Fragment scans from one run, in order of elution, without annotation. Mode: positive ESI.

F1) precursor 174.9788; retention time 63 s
96.9436	367
118.9270	232
120.9507	264
122.9487	271
129.0782	335
138.9521	999
140.9582	393
141.9595	277
153.9681	316
156.9640	593

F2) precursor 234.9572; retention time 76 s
97.9555	500
117.9479	490
133.9743	470
136.9170	589
143.9801	470
170.9702	549
172.9381	480
198.9289	999
207.1779	480
232.9642	470

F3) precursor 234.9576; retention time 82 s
106.0263	467
113.9764	385
138.9637	401
143.9513	344
160.0833	393
165.0623	369
185.9171	369
196.9479	410
216.9372	606
234.9567	999

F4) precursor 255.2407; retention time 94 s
61.0187	359
117.9609	331
136.9206	374
191.9439	402
199.9339	381
203.9190	388
212.9209	395
216.9409	560
234.9530	999
235.9463	395

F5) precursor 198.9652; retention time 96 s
116.9311	341
118.9682	403
134.9389	310
138.9517	999
140.9568	349
141.9583	356
156.9624	720
158.9672	318
174.9745	651
175.9746	333

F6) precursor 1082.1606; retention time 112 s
144.0815	616
144.1402	117
145.0808	275
146.0702	416
161.1071	999
823.8047	275
943.9892	166
966.8069	125
1028.2610	191

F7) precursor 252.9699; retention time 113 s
136.9160	229
137.9169	259
156.9733	253
174.9830	217
183.9062	212
198.9320	300
200.9191	306
212.9151	335
216.9391	353
234.9477	999

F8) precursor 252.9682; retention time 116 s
112.0468	419
152.9251	392
167.9129	410
169.9411	490
181.9196	428
198.9267	999
204.9321	401
216.9393	580
232.9550	446
234.9490	901

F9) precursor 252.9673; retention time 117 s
98.9845	405
122.9455	413
148.1122	405
167.9155	319
174.9356	396
195.9102	396
216.9400	956
224.9204	508
234.9524	999
236.9607	319

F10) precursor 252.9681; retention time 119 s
158.9296	527
163.1170	362
167.9104	299
177.9151	409
198.9261	999
199.9256	378
200.9385	315
216.9390	590
234.9504	283
235.9478	307

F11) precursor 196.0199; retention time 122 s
116.9730	253
127.1386	267
139.9487	289
140.9512	267
154.9924	380
156.9627	837
158.9787	246
174.9740	999
175.9746	302
181.9440	366

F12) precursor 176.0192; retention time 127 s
88.9533	363
120.9520	300
134.9436	300
138.8676	300
138.9520	999
139.9559	286
142.9811	272
156.9636	761
157.9600	245
158.9672	433

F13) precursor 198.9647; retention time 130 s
109.0980	178
116.9429	216
134.9345	211
135.9560	239
138.9504	680
156.9615	999
157.9626	178
168.0654	220
174.9735	347
176.9741	174

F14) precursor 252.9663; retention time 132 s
118.0777	268
125.9340	303
164.9243	327
178.9174	250
198.9286	999
200.9428	535
201.9372	256
216.9421	500
217.9428	274
234.9502	826

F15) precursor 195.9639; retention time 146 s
80.0747	307
117.0655	384
120.9558	529
130.9346	384
137.9404	307
138.9517	529
139.9487	341
140.9559	324
174.9732	999
176.9793	376

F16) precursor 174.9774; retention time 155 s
106.9609	252
107.0495	211
119.9624	227
120.9549	340
122.9492	417
138.9521	999
154.9848	216
156.9639	427
158.9697	237
174.9746	876

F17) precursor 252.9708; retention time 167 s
138.9168	268
150.9672	333
183.1027	285
193.9733	250
198.9208	999
199.9227	262
215.8995	280
216.9413	820
223.0230	244
251.1347	244

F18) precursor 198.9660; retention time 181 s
95.0966	333
116.9297	326
120.9496	318
138.9525	932
140.9599	444
156.9599	999
158.9680	340
159.9573	437
174.9711	637
176.9772	518

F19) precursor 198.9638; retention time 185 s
97.0669	223
106.9883	254
116.9318	461
125.9338	243
138.9502	673
156.9553	362
157.9572	233
158.9619	259
174.9721	999
176.9857	217

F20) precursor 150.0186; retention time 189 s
116.9310	999
118.9224	405
134.9421	560
136.9367	319
138.9494	241

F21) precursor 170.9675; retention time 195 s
98.9608	302
124.9732	336
128.0108	252
130.0060	445
131.9980	269
134.9434	999
138.0900	386
142.9835	437
152.9527	411
169.1455	277

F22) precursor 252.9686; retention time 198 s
116.9290	336
144.9032	381
167.9205	366
184.9331	351
185.9360	397
198.9262	999
216.9317	648
232.9608	351
234.9501	587
235.9627	458

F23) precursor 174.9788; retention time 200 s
92.9027	318
110.9790	296
120.9499	318
121.9279	326
133.0725	363
138.9606	999
138.9777	385
156.9619	703
157.9599	333
158.9720	303

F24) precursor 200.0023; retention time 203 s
102.9522	380
110.9769	355
114.9496	471
119.9624	339
135.9581	429
140.9581	999
156.9626	949
157.9571	363
158.9636	570
168.9643	371

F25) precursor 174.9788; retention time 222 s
122.9489	705
134.9501	999
138.9612	842
139.9505	725
140.9459	784
147.9762	705
156.8557	588
156.9558	588
158.9616	607

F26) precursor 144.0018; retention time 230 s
104.0071	941
115.8540	115
122.0225	999
133.9788	883

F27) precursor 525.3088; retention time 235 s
136.0766	823
252.9549	999
334.0912	705
362.8049	725
370.3502	882
388.9522	980
412.3960	784
413.2655	745
428.8170	999
440.8363	725

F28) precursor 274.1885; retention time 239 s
113.9890	363
170.1076	391
184.1121	601
185.1196	999
198.1253	426
198.9303	734
202.1207	377
234.9503	461
236.0972	356
256.1703	489

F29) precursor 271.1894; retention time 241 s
111.1510	249
183.1043	378
184.1115	803
185.1190	837
186.1206	263
198.1280	277
210.0927	263
212.1382	755
213.1463	368
226.1606	999

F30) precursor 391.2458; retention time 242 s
149.0281	821
149.0486	910
214.1045	838
263.0535	910
293.9081	999
296.8807	892
342.9234	821
357.9191	999
358.6538	910
363.3430	910

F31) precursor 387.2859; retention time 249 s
178.1224	128
179.1208	201
205.1302	999
206.1360	90
235.9384	113
286.0652	92
293.3624	107
299.8892	96
299.9684	103
310.9816	94

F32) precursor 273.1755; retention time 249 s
116.9319	333
136.0625	284
166.0071	300
185.1188	406
186.1206	284
200.9511	341
205.0488	325
212.9237	300
216.9418	999
239.9264	366

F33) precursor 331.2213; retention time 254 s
202.9566	981
234.9093	965
245.9324	807
250.9014	754
254.9150	999
266.0710	736
269.0434	981
273.8771	929
277.1080	876
329.2159	771

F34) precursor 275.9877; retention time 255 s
115.0947	313
163.0738	340
198.9642	367
216.9387	489
218.9517	306
234.9494	999
236.9454	360
239.9112	326
252.9232	299
274.1638	272

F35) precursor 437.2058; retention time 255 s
156.9734	677
197.0569	822
243.8797	709
264.9456	580
270.8617	838
295.8805	999
305.8680	709
339.0901	612
353.4338	773
386.0997	790

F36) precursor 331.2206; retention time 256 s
121.0964	733
128.9921	666
147.0772	699
154.0617	766
156.8934	666
187.9934	766
204.9376	999
240.0034	749
244.0847	799
282.8626	666

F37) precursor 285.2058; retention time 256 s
183.1020	174
184.1099	418
185.1182	999
186.1179	281
198.1239	404
212.1429	391
225.1143	207
240.1719	454
242.1420	174
248.0279	200

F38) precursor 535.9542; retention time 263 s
135.0476	789
183.1486	666
185.0660	701
278.2025	683
385.8300	999
401.1801	648
417.1589	683
420.1481	789
465.1585	824
517.6942	683

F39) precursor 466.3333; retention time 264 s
173.1291	258
185.1038	209
211.1461	377
225.1681	271
268.0908	213
290.9096	226
293.2375	209
337.2496	333
379.2120	222
412.2834	999

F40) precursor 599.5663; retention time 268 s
118.9639	707
140.1428	624
365.4406	693
420.8379	777
437.1789	679
448.8163	735
460.4076	596
492.7415	569
520.1879	596
596.3326	999

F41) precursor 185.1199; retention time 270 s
96.9927	300
100.9547	380
116.9724	999
121.9281	424
131.9501	310
138.9686	469
139.9628	362
158.9547	327
159.9878	530
174.9775	504

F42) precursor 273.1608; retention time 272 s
99.0815	456
111.0482	330
180.9116	362
185.0794	315
187.1295	401
201.0781	322
206.1076	362
216.9442	999
228.9501	378
244.1315	370

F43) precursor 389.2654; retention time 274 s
149.0255	762
151.0407	631
259.9383	657
290.8861	736
299.9067	907
301.1074	762
340.8371	736
350.3760	644
366.8461	631
387.2349	999

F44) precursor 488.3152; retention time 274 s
143.0311	783
349.8806	594
350.8716	594
361.8351	621
384.9431	594
388.0304	770
413.2497	999
414.2837	662
428.8561	797
470.2872	837

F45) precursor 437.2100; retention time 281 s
203.1071	745
218.0076	931
220.9326	762
315.1447	864
331.1802	813
352.3611	813
364.8553	914
396.8746	813
399.1300	745
410.0674	999

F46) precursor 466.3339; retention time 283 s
158.0795	422
199.1457	412
209.1315	707
214.1680	419
223.1454	396
295.2381	389
319.2398	999
337.2503	852
338.2565	543
412.2833	945

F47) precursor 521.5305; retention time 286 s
399.2012	762
412.7719	965
422.1046	762
432.3647	999
440.4142	982
444.8992	745
448.6813	847
498.4838	779
504.2510	762
508.4835	847

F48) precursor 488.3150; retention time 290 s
203.0812	509
234.1562	550
383.9630	509
400.0204	519
413.2698	529
413.3377	540
446.8655	589
470.2912	999
471.2779	610
485.7849	779

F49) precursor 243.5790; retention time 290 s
107.0864	313
123.0844	593
140.1424	999
159.9547	313
160.9910	246
162.0585	246
194.9306	246
203.1010	266
209.1475	313
221.9184	246

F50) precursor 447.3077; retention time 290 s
133.1000	716
134.1054	749
153.0185	716
157.1054	782
158.0773	999
287.9905	999
300.8997	782
340.8954	849
348.9351	849
375.3882	832

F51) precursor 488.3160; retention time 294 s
241.2047	433
353.1719	440
393.8546	455
399.1217	380
408.8507	395
410.8332	484
413.2637	999
445.8863	440
470.2883	731
473.2552	365

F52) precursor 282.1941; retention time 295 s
141.0669	234
147.1184	210
149.0366	239
171.1055	268
184.1107	999
185.1156	205
212.1408	317
234.0134	210
234.9277	219
258.9124	210

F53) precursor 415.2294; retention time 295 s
107.0865	372
119.0828	999
149.0245	313
169.0238	372
228.0536	333
242.1980	340
268.0323	313
355.8552	346
359.2310	307
364.2127	333

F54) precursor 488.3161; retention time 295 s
299.3694	467
332.8510	559
333.3242	504
365.0453	476
413.2635	999
414.2710	550
415.3846	458
470.2868	770
471.2867	467
486.2422	550

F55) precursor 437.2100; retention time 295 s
147.1161	687
228.1740	624
284.9525	858
303.1217	624
323.1448	671
330.1848	999
348.1592	687
363.3474	687
385.3182	718
388.8347	640

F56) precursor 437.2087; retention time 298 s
152.9794	964
155.0469	982
216.1103	861
297.1763	809
304.1217	999
305.0647	999
307.1192	792
316.7899	964
383.0984	844
427.0592	844

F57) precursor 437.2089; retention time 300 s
169.0965	767
187.0726	874
188.0212	767
277.0918	856
290.1401	999
304.9432	946
330.8761	802
342.8504	838
352.3799	838
362.3543	856

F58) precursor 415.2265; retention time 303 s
91.0510	187
107.0844	183
119.0855	999
135.0799	165
164.9319	183
185.1093	162
201.0923	162
209.1247	201
329.0678	172
368.9494	241

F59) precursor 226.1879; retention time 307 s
115.9741	401
116.9987	428
117.0806	428
121.9522	392
137.0907	384
138.9645	820
142.9811	392
156.9747	999
174.9859	419
184.9659	455

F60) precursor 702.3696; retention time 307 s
261.0337	433
262.2549	999
263.2559	582
350.8977	378
437.1908	346
438.1941	393
450.7369	362
476.8211	393
647.2181	393
664.1589	378

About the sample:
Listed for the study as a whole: Acropora, Porites
MS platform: maXis
Sample: material: coral or algae tissue disc; transect sample: E; extract: 70% methanol; setting: Vostok island; method: maXis qTOF positive mode
Data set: Southern Line Islands Coral Interactions metabolome
Repository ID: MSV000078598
